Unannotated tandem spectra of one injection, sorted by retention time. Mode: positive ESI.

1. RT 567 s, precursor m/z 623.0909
(126.004 39)
(245.958 48)
(269.963 55)
(287.974 55)
(289.971 47)
(290.953 43)
(309.980 36)
(331.985 127)
(333.978 45)
(351.992 73)
(353.990 46)
(373.996 43)
(394.008 201)
(396.005 52)
(414.015 136)
(416.011 99)
(456.031 195)
(458.026 56)
(476.039 198)
(478.035 351)
(540.056 811)
(541.059 122)
(558.066 304)
(559.073 40)
(623.090 1000)

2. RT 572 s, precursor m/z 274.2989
(102.101 15)
(106.094 40)
(128.120 7)
(170.108 5)
(186.038 5)
(188.071 7)
(212.253 17)
(216.050 9)
(217.066 10)
(230.266 20)
(231.084 6)
(231.277 15)
(243.075 8)
(244.078 99)
(256.286 185)
(257.290 24)
(272.731 5)
(274.299 1000)

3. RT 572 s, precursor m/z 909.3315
(98.993 84)
(117.080 26)
(145.062 58)
(147.086 26)
(159.019 23)
(168.076 24)
(195.122 40)
(207.136 23)
(225.036 174)
(226.048 43)
(243.046 1000)
(244.053 73)
(245.056 23)
(250.109 23)
(261.060 67)
(261.144 26)
(267.088 24)
(313.183 36)
(323.089 22)
(391.140 29)
(405.118 228)
(406.115 26)
(456.228 29)
(463.179 25)
(480.783 36)
(499.164 27)
(525.149 23)
(528.113 29)
(567.171 40)
(589.168 23)
(600.264 24)
(607.160 25)
(636.227 23)
(660.475 23)
(725.205 25)
(773.474 24)

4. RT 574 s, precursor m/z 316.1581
(95.095 44)
(105.044 63)
(107.062 54)
(118.078 73)
(129.065 47)
(130.076 309)
(131.079 46)
(132.094 222)
(143.083 72)
(144.093 150)
(146.072 454)
(147.081 61)
(159.108 224)
(170.075 260)
(171.114 54)
(187.102 85)
(188.087 1000)
(189.088 195)
(189.110 55)
(197.122 53)
(198.125 44)
(202.100 47)
(205.117 83)
(225.124 148)
(226.123 83)
(226.200 42)
(227.116 64)
(229.148 42)
(239.149 49)
(252.133 43)
(253.114 71)
(259.074 44)
(270.150 133)
(271.158 137)
(298.143 72)
(314.244 44)

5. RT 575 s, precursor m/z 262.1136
(120.093 40)
(144.085 25)
(167.029 20)
(172.085 34)
(173.090 54)
(185.084 65)
(198.109 67)
(199.113 24)
(200.125 23)
(201.077 31)
(201.126 21)
(214.050 20)
(216.065 34)
(217.062 105)
(228.069 122)
(229.077 1000)
(230.078 178)
(231.071 58)
(244.095 49)
(245.086 23)
(262.112 92)

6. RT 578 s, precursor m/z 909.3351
(98.993 151)
(109.039 28)
(111.094 36)
(127.053 65)
(129.117 38)
(145.061 103)
(156.085 28)
(173.107 26)
(204.101 27)
(213.144 29)
(225.038 114)
(228.115 28)
(243.048 1000)
(244.050 78)
(245.052 27)
(261.057 27)
(311.181 28)
(324.091 40)
(402.254 30)
(405.115 272)
(407.130 28)
(416.127 26)
(425.179 29)
(470.123 34)
(480.037 26)
(558.273 28)
(568.180 31)
(570.284 30)
(587.327 30)
(612.311 29)
(663.203 26)
(664.376 27)
(671.222 29)
(682.328 33)
(694.861 36)
(858.312 29)

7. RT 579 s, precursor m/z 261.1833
(98.067 50)
(98.109 49)
(100.028 61)
(103.065 72)
(105.078 84)
(106.085 42)
(113.033 74)
(114.103 120)
(118.014 42)
(120.092 1000)
(121.090 87)
(123.134 42)
(132.094 103)
(142.062 44)
(146.106 39)
(149.079 43)
(150.091 55)
(159.116 63)
(170.072 48)
(171.134 49)
(172.086 77)
(173.086 71)
(174.129 51)
(188.160 335)
(190.056 58)
(198.138 44)
(200.039 38)
(200.087 41)
(213.124 43)
(216.063 82)
(216.157 80)
(217.062 145)
(219.081 46)
(224.142 41)
(229.070 54)
(233.188 52)

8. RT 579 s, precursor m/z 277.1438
(108.033 68)
(120.092 869)
(121.052 127)
(124.100 82)
(159.105 215)
(163.088 68)
(166.097 140)
(170.081 89)
(178.090 69)
(185.089 139)
(186.101 176)
(187.071 70)
(187.105 335)
(210.080 111)
(212.102 69)
(212.143 67)
(215.101 472)
(216.059 161)
(216.110 296)
(217.065 208)
(217.120 123)
(218.071 298)
(228.049 87)
(231.073 205)
(233.094 148)
(243.069 83)
(244.075 1000)
(245.059 329)
(246.067 927)
(247.075 106)
(258.091 152)
(260.069 91)
(261.057 89)
(261.097 517)
(262.082 99)
(274.300 76)

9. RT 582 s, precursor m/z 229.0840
(97.025 23)
(101.036 24)
(103.062 37)
(108.055 154)
(111.052 29)
(112.036 32)
(113.010 24)
(122.089 21)
(124.033 21)
(125.083 79)
(126.087 29)
(129.112 20)
(135.089 20)
(140.061 39)
(142.045 21)
(154.172 26)
(156.058 22)
(156.128 29)
(157.936 24)
(158.002 23)
(158.041 355)
(166.045 21)
(169.139 24)
(183.076 42)
(183.197 28)
(186.072 57)
(212.057 1000)
(213.060 227)
(214.054 81)
(229.084 72)

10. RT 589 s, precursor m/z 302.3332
(102.099 59)
(102.119 73)
(106.094 241)
(110.106 71)
(111.064 47)
(127.043 51)
(128.083 52)
(130.085 75)
(133.077 56)
(138.090 61)
(139.048 48)
(140.016 52)
(143.080 67)
(164.135 67)
(165.085 48)
(170.117 64)
(172.137 56)
(178.098 48)
(180.095 72)
(206.064 63)
(208.098 61)
(210.067 82)
(228.065 100)
(229.076 522)
(239.219 81)
(244.102 322)
(245.015 58)
(245.104 46)
(258.300 59)
(261.128 123)
(262.135 52)
(267.187 79)
(272.077 80)
(283.122 65)
(284.318 140)
(302.332 1000)

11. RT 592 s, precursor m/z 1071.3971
(98.993 51)
(111.085 41)
(118.129 38)
(225.033 51)
(227.184 41)
(235.089 38)
(240.156 44)
(243.048 1000)
(244.056 120)
(261.057 86)
(288.108 41)
(315.160 51)
(325.301 42)
(373.230 39)
(405.115 688)
(406.140 88)
(423.130 50)
(428.231 36)
(461.079 37)
(468.233 37)
(528.253 46)
(548.267 37)
(567.178 161)
(568.182 44)
(603.235 43)
(669.382 43)
(693.149 38)
(693.271 46)
(726.294 37)
(730.247 39)
(777.384 42)
(789.424 44)
(806.328 36)
(809.395 41)
(932.312 43)
(1001.234 38)

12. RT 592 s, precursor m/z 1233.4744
(152.078 61)
(187.129 64)
(243.049 867)
(244.055 128)
(258.139 55)
(261.062 168)
(289.127 59)
(319.093 56)
(321.080 71)
(325.125 69)
(328.220 65)
(363.224 61)
(369.128 62)
(398.189 69)
(405.120 1000)
(405.224 78)
(406.120 209)
(407.124 69)
(436.248 57)
(527.259 61)
(548.611 75)
(567.187 507)
(568.205 80)
(585.200 64)
(592.176 57)
(632.118 60)
(715.154 57)
(729.254 160)
(730.263 113)
(740.405 56)
(891.345 87)
(904.524 59)
(934.030 59)
(956.327 61)
(1035.401 69)
(1092.846 60)

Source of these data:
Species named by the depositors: Colostethus panamansis
Acquired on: maXis
Study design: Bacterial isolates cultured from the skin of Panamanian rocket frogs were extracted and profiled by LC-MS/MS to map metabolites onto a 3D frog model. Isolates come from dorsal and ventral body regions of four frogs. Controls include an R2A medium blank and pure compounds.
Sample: extract: ethyl acetate; setting: ventral skin; medium: R2A broth
Dataset: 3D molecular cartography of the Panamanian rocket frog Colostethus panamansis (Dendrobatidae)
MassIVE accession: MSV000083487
